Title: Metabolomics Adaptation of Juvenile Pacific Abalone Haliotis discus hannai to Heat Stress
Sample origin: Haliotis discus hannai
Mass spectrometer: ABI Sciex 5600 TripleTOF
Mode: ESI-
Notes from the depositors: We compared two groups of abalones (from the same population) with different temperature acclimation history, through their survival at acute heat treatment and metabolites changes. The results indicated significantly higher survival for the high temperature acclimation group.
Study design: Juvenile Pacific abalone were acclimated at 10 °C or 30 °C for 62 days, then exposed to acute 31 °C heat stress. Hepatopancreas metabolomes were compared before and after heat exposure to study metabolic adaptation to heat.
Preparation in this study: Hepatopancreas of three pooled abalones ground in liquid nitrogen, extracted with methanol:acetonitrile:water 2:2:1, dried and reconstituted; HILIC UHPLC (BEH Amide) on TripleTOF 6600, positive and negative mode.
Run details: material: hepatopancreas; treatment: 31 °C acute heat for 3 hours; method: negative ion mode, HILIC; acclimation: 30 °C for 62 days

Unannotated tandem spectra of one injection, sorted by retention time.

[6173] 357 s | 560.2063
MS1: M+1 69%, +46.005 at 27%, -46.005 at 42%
mz,intensity
61.987,40
80.969,17
104.038,20
105.021,17
105.996,17
108.006,20
122.978,17
124.010,17
127.051,20
145.048,60
178.029,20
197.034,20
208.025,20
238.086,20
241.088,20
250.035,40
268.047,100
278.135,20
470.155,20
497.311,40
516.270,20
542.163,20

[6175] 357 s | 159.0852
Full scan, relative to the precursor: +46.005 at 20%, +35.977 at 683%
mz,intensity
41.004,33
42.000,67
44.014,29
59.018,100
60.994,29
62.968,29
71.011,33
72.010,29
78.960,29
80.964,29
81.962,33
88.000,29
93.035,29
97.059,29
98.062,29
98.931,29
99.046,29
101.008,29
106.040,29
117.039,29
123.058,29
138.991,33

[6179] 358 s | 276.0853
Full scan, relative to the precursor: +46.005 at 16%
mz,intensity
46.000,21
59.014,75
61.988,100
70.009,21
71.012,21
79.959,25
80.965,25
82.037,50
87.014,21
89.022,50
108.010,50
117.021,25
126.022,21
130.011,21
149.129,21
159.011,21
201.005,25
204.178,21
206.017,21
214.066,21
229.030,21
230.980,21

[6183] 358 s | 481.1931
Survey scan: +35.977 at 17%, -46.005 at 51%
mz,intensity
61.991,33
84.009,29
95.023,29
124.009,67
139.011,33
159.011,29
168.078,29
174.993,29
182.045,29
184.095,29
186.041,33
190.102,29
198.079,29
207.053,33
246.062,33
253.100,33
260.075,100
278.114,33
302.022,29
309.101,29
314.065,29
320.095,100

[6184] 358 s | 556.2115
mz,intensity
74.030,14
94.026,12
99.008,12
104.037,100
113.039,12
119.036,12
129.054,14
131.030,28
145.059,28
161.052,12
175.030,14
202.071,14
243.021,14
244.172,28
360.127,12
361.681,12
362.815,12
364.181,12
425.069,14
476.211,42
481.183,14
493.236,14

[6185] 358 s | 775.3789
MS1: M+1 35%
mz,intensity
104.031,100
124.006,43
143.989,43
146.045,43
169.097,43
216.025,43
273.138,43
286.056,43
290.058,43
292.103,43
301.119,43
319.960,43
321.152,43
328.991,43
374.019,43
375.126,43
376.922,43
393.094,43
476.229,50
485.988,50
556.182,100
595.123,50

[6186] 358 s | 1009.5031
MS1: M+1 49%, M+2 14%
mz,intensity
298.127,33
626.248,33
648.277,33
666.276,67
775.330,100
950.252,33
1006.074,33
1006.346,33

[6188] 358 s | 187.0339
mz,intensity
59.017,50
69.034,43
71.013,43
81.034,100
83.051,43
96.965,43
98.025,43
99.042,43
101.948,43
109.075,43
110.031,50
115.041,50
125.027,43

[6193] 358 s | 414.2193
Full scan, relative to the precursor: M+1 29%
mz,intensity
42.002,29
75.007,29
84.038,29
87.008,29
96.956,33
98.057,33
126.053,33
145.062,33
146.044,33
156.099,33
170.044,100
179.105,33
192.054,33
193.062,33
204.001,33
228.074,33
242.053,29
246.122,29
253.039,33
255.057,33
396.212,33
414.214,67

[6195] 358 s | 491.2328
mz,intensity
59.012,20
60.994,17
78.918,17
105.043,17
112.990,20
114.063,17
124.004,20
149.045,40
150.047,40
187.079,20
192.042,20
235.028,20
282.979,20
326.988,20
348.974,20
358.037,20
359.136,100
395.119,20
403.163,40
429.156,20
444.137,20
447.184,40

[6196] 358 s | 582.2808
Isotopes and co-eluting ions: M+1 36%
mz,intensity
58.033,8
132.025,10
140.012,10
142.052,20
145.047,10
157.062,30
187.074,8
189.062,8
199.051,8
200.050,8
201.087,10
214.160,8
219.089,10
233.082,8
354.046,8
364.021,8
378.348,8
389.070,8
519.955,10
537.954,10
538.221,100
552.262,10

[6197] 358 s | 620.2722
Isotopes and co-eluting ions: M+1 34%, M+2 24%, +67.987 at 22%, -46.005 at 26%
mz,intensity
89.024,9
113.027,9
115.038,9
119.030,9
145.047,20
154.046,10
161.043,20
168.082,10
179.063,10
251.078,10
278.119,100
355.107,10
373.990,10
382.173,10
412.097,9
417.133,9
428.140,9
538.224,20
558.000,10
558.276,10
582.232,50
582.361,10

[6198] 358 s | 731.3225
mz,intensity
45.994,86
61.991,100
99.007,86
122.975,86
124.012,86
141.012,86
154.056,86
161.043,86
181.060,86
195.057,86
200.004,86
243.021,86
247.040,86
259.050,86
278.128,100
510.193,100
521.032,86
525.108,86
620.276,100
639.267,100
668.276,100
671.299,100

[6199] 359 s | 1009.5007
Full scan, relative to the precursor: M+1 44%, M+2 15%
mz,intensity
287.081,25
626.279,25
666.269,100
731.238,25
889.972,25
991.418,25
1006.279,25

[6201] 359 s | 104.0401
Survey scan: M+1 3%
mz,intensity
42.035,29
72.015,29
74.024,100
74.341,29

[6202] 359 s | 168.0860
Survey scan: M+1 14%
mz,intensity
43.017,43
61.991,50
66.007,43
70.034,43
72.008,100
74.025,43
80.012,43
81.963,43
94.034,43
97.012,43
107.057,50
123.014,43
124.001,43
137.998,43
151.048,43

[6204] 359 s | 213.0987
mz,intensity
42.001,100
52.018,86
59.020,86
78.961,100
80.970,86
87.013,86
94.979,86
97.070,86
98.029,86
109.018,86
110.071,86
113.036,86
123.016,86
123.989,86
125.005,86
128.105,86
140.029,100
141.040,86
151.088,86

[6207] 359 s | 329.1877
mz,intensity
59.014,43
61.989,100
69.007,43
70.032,43
74.007,50
83.051,100
99.007,50
113.056,100
125.002,50
127.043,100
130.086,50
135.032,100
141.022,50
145.057,50
171.004,50
195.153,50
198.075,50
240.124,50
244.170,100
257.147,100
269.208,50
311.175,100

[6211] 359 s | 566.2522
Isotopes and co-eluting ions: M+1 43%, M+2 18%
mz,intensity
101.023,67
112.002,67
124.011,100
126.011,33
135.031,33
145.064,67
182.026,33
194.094,67
195.041,67
204.083,33
222.097,33
243.040,33
266.079,67
324.174,33
347.189,29
420.141,33
424.053,33
433.186,33
446.094,67
453.213,67
522.220,33
530.293,33

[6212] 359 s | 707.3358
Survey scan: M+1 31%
mz,intensity
101.026,17
103.006,40
133.018,20
144.070,40
170.046,20
188.086,60
217.839,20
234.061,40
269.010,17
286.049,20
289.135,20
375.135,20
393.152,100
412.154,20
453.207,20
460.929,17
465.159,17
470.186,17
566.213,80
585.053,20
587.231,20
705.103,20

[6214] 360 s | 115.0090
mz,intensity
41.008,86
43.021,86
44.014,86
97.931,100

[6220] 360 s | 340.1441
mz,intensity
56.995,3
59.014,3
60.974,3
74.024,24
83.012,4
84.042,3
88.020,3
110.044,3
114.054,3
126.056,3
127.046,4
128.030,4
130.019,3
132.054,3
138.042,4
139.051,3
145.064,11
146.045,100
146.952,3
172.057,4
248.973,4
266.189,4

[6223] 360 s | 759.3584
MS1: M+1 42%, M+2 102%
mz,intensity
124.006,21
125.009,21
127.041,25
141.070,21
142.055,25
145.052,25
146.055,21
155.045,100
156.158,21
169.060,50
175.028,21
177.075,21
197.048,25
215.076,25
256.095,50
274.107,75
278.123,50
502.221,25
696.449,25
699.077,25
715.198,25
741.353,25

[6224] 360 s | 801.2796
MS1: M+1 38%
mz,intensity
83.008,43
87.013,43
96.952,43
122.976,43
124.007,43
155.041,43
163.026,43
175.026,43
193.034,50
244.167,43
269.916,43
272.007,43
274.097,43
303.077,43
318.089,43
319.010,43
332.218,43
336.025,43
383.107,50
578.963,50
741.303,100
759.272,50

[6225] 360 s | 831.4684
mz,intensity
87.009,29
217.123,29
299.132,33
452.169,29
486.161,29
529.955,29
530.152,29
589.155,29
613.181,29
618.653,29
650.170,29
653.342,29
690.911,29
706.278,29
719.357,29
725.362,33
740.971,29
743.363,100
748.187,29
754.277,29
787.392,67
801.254,100

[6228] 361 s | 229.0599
mz,intensity
41.997,50
56.994,43
59.013,50
60.992,43
71.012,43
74.023,43
74.937,43
78.960,50
82.069,50
83.050,50
85.034,43
87.008,43
96.984,43
98.058,43
99.012,50
102.054,100
108.045,50
114.966,43
150.017,50
167.036,100
167.145,100
211.143,100

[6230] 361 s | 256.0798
mz,intensity
61.988,100

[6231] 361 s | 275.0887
mz,intensity
57.038,29
58.007,29
59.016,67
61.989,100
69.033,29
71.014,29
75.008,29
78.918,29
80.917,67
81.036,29
85.067,29
87.010,33
89.026,29
92.049,29
99.011,33
100.996,33
110.022,33
113.035,33
114.011,33
131.093,33
175.065,67
229.129,33

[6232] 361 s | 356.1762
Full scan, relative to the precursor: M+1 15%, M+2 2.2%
mz,intensity
42.001,6
59.011,3
73.041,5
83.026,3
109.041,9
113.036,8
127.051,100
128.036,8
145.060,22
153.067,15
170.096,6
180.112,5
181.094,5
198.124,23
206.095,5
209.104,9
210.089,59
224.099,31
227.119,8
242.112,47
294.160,8
338.203,5

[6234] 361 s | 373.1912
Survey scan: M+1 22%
mz,intensity
42.000,33
59.014,100
61.985,33
71.991,33
79.952,33
85.032,33
87.018,33
91.021,33
98.020,33
99.008,33
113.032,67
114.026,33
119.035,33
128.033,100
131.045,67
134.048,67
145.065,33
170.090,33
241.096,67
276.132,67
338.136,67
355.186,67
